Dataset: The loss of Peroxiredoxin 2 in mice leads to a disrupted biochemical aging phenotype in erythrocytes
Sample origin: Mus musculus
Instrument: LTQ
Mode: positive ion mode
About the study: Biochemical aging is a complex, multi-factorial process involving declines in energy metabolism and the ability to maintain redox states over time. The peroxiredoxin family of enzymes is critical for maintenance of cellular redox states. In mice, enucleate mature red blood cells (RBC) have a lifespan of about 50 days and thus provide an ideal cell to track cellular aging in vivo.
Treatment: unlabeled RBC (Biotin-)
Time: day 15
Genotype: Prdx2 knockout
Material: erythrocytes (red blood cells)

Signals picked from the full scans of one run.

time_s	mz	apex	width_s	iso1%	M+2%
342	906.2	1.3e4	4	-	-
342	687.8	1.3e4	4	-	-
342	529.4	1.2e4	5	-	-
342	500.3	1.1e4	6	-	-
342	689.6	1.1e4	3	-	-
342	508.1	3.8e4	1	-	-
342	390.5	3.1e4	3	-	-
342	776.8	2.5e4	2	-	-
342	622.5	1.9e4	2	-	-
342	861.7	1.6e4	3	-	-
342	233.3	1.5e4	4	-	-
342	664.5	1.3e4	4	-	-
342	348.2	1.1e4	6	-	-
342	235.2	1.1e4	5	-	-
343	512.0	6.7e4	2	27	-
343	672.6	2.1e4	4	-	-
343	226.3	1.5e4	10	-	-
343	751.3	1.4e4	4	-	-
343	381.6	1.3e4	3	-	-
343	467.2	1.3e4	4	-	-
343	817.6	7.0e4	8	-	-
343	320.2	2.9e4	3	-	-
343	270.2	2.1e4	7	-	-
343	220.2	1.4e4	5	-	-
343	291.2	1.1e4	4	-	-
343	918.4	1.0e4	2	-	-
344	818.5	8.7e4	8	-	-
344	770.5	5.3e4	5	-	-
344	384.2	4.7e4	3	-	-
344	160.4	3.7e4	3	-	-
344	628.5	1.5e4	2	-	-
344	771.7	4.4e4	6	-	-
344	795.6	3.4e4	6	-	-
344	793.0	2.8e4	3	-	-
344	591.0	1.8e4	2	-	-
344	244.2	1.6e4	20	-	-
344	310.4	1.5e4	5	-	-
344	635.5	1.4e4	2	-	-
344	829.7	1.4e4	2	-	-
344	290.2	1.2e4	4	-	-
344	546.4	8.4e4	2	-	-
344	547.5	5.9e4	3	-	-
344	763.5	4.6e4	8	-	-
344	774.0	3.6e4	3	-	-
344	482.4	3.5e4	4	-	-
344	504.4	2.1e4	5	-	-
344	584.3	2.1e4	3	-	-
344	222.2	1.1e4	3	-	-
345	819.3	6.4e4	5	-	-
345	826.7	7.5e4	2	72	-
345	433.3	4.7e4	2	-	-
345	799.4	4.0e4	2	-	-
345	780.6	4.0e4	7	-	-
345	821.3	3.8e4	2	-	-
345	823.2	3.5e4	2	-	-
345	836.3	3.2e4	4	-	-
345	447.4	3.2e4	3	-	-
345	806.2	3.0e4	2	-	-
345	823.6	2.7e4	6	-	-
345	845.0	2.2e4	2	-	-
345	703.5	1.6e4	3	-	-
345	831.2	1.5e4	3	-	-
345	853.1	1.1e4	2	-	-
346	842.6	4.5e4	4	-	-
346	565.5	2.6e4	3	-	-
346	790.6	2.2e4	7	-	-
346	452.3	2.2e4	2	-	-
346	612.4	1.6e4	3	-	-
346	237.3	1.5e4	7	-	-
346	265.2	1.4e4	8	-	-
346	416.1	1.3e4	4	-	-
346	840.4	6.5e4	3	-	-
346	845.5	2.2e4	2	-	-
346	320.2	2.2e4	3	-	-
346	365.2	1.7e4	6	-	-
346	803.5	1.5e4	2	-	-
346	876.6	1.1e4	3	64	-
346	778.2	2.3e4	3	-	-
346	481.4	2.1e4	3	-	-
347	364.2	2.8e4	2	-	-
347	825.3	2.6e4	4	-	-
347	718.4	2.3e4	6	-	-
347	568.1	1.2e4	6	-	-
347	791.7	1.1e4	4	-	-
347	445.4	4.1e4	5	-	-
347	343.4	3.5e4	6	-	-
347	683.2	1.9e4	6	-	-
347	608.4	1.3e4	6	-	-
347	520.2	1.1e4	6	-	-
347	841.8	4.1e4	4	38	-
347	819.7	3.2e4	2	-	-
347	423.2	3.1e4	2	-	-
347	349.3	2.1e4	4	-	-
347	496.2	1.9e4	6	-	-
347	567.2	1.4e4	3	-	-
347	253.1	1.1e4	7	-	-
347	264.2	1.1e4	4	-	-
347	141.1	1.1e4	3	-	-
348	344.2	3.6e4	3	-	-
348	386.1	3.4e4	4	-	-
348	844.5	2.6e4	4	-	-
348	797.5	2.4e4	7	-	-
348	799.6	2.3e4	4	-	-
348	532.2	2.2e4	3	-	-
348	533.4	2.0e4	4	-	-
348	510.3	1.6e4	2	-	-
348	214.2	1.5e4	7	-	-
348	587.0	1.2e4	3	-	-
348	480.3	1.2e4	6	-	-
348	540.5	1.1e4	2	-	-
348	526.0	7.8e4	2	45	-
348	467.2	6.7e4	2	48	18
348	871.0	5.5e4	3	45	-
348	682.1	3.5e4	4	-	-
348	862.4	3.2e4	4	54	-
348	194.3	2.6e4	7	-	-
348	466.3	2.2e4	3	-	-
348	585.2	2.0e4	6	-	-
348	586.4	1.8e4	6	-	-
348	678.4	1.7e4	4	-	-
348	228.1	1.4e4	4	-	-
348	753.6	1.4e4	2	-	-
348	556.2	1.3e4	3	-	-
348	905.0	1.3e4	2	-	-
348	686.4	1.2e4	8	-	-
348	444.2	1.2e4	8	-	-
348	311.3	1.1e4	6	-	-
349	180.2	6.4e4	6	-	-
349	681.0	3.7e4	3	-	-
349	435.3	3.5e4	10	-	-
349	807.4	2.3e4	2	-	-
349	299.2	2.3e4	4	-	-
349	502.7	2.2e4	2	-	-
349	808.1	2.1e4	2	-	-
349	316.2	1.5e4	2	-	-
349	567.8	1.2e4	2	-	-
349	826.7	8.9e4	2	-	-
349	431.3	7.0e4	2	-	-
349	433.3	6.2e4	1	-	-
349	427.3	5.2e4	2	-	-
349	428.1	4.1e4	3	-	-
349	848.5	3.7e4	2	-	-
349	843.4	3.6e4	3	-	-
349	859.5	3.5e4	6	-	-
349	390.6	3.5e4	2	-	-
349	805.3	3.4e4	3	-	-
349	447.4	3.3e4	1	-	-
349	860.5	3.1e4	6	-	-
349	853.6	3.0e4	5	-	-
349	337.1	3.0e4	4	-	-
349	754.4	2.7e4	4	77	-
349	448.4	2.7e4	2	-	-
349	800.8	2.4e4	5	-	-
349	828.6	2.3e4	2	-	-
349	345.1	2.1e4	4	-	-
349	874.5	1.9e4	2	-	-
349	851.3	1.7e4	3	-	-
349	543.4	1.3e4	5	-	-
349	578.3	1.3e4	5	-	-
349	774.2	1.3e4	3	-	-
349	517.7	1.2e4	4	-	-
349	505.5	1.2e4	2	-	-
349	438.1	1.0e4	3	-	-
349	826.1	5.0e4	5	-	-
349	838.6	4.2e4	5	-	-
349	501.5	4.1e4	3	-	-
349	172.3	3.1e4	15	-	-
349	779.5	2.9e4	5	-	-
349	872.5	2.1e4	5	-	-
349	903.3	1.6e4	4	-	-
349	845.8	1.6e4	3	-	-
349	499.5	1.5e4	3	-	-
349	333.3	1.5e4	5	-	-
349	342.4	1.4e4	4	-	-
350	873.9	3.2e4	4	-	-
350	176.2	1.9e4	13	-	-
350	502.2	1.7e4	4	-	-
350	902.6	1.6e4	4	-	-
350	648.2	1.3e4	4	-	-
350	375.3	4.8e4	4	-	-
350	584.1	3.1e4	5	-	-
350	207.1	3.1e4	5	-	-
350	478.0	2.8e4	11	-	-
350	672.2	2.3e4	6	-	-
350	866.0	1.8e4	8	-	-
350	888.6	1.7e4	5	-	-
350	841.2	1.5e4	3	-	-
351	369.5	6.4e4	4	-	-
351	734.2	3.4e4	4	-	-
351	900.2	3.2e4	6	-	-
351	875.3	2.8e4	2	-	-
351	818.8	2.5e4	1	-	-
351	671.8	1.9e4	5	-	-
351	289.2	1.7e4	4	-	-
351	288.1	1.7e4	11	-	-
351	302.2	1.7e4	5	-	-
351	711.6	1.4e4	3	-	-
351	319.4	1.1e4	3	-	-
351	642.5	1.1e4	3	-	-
351	900.5	3.9e4	5	-	-
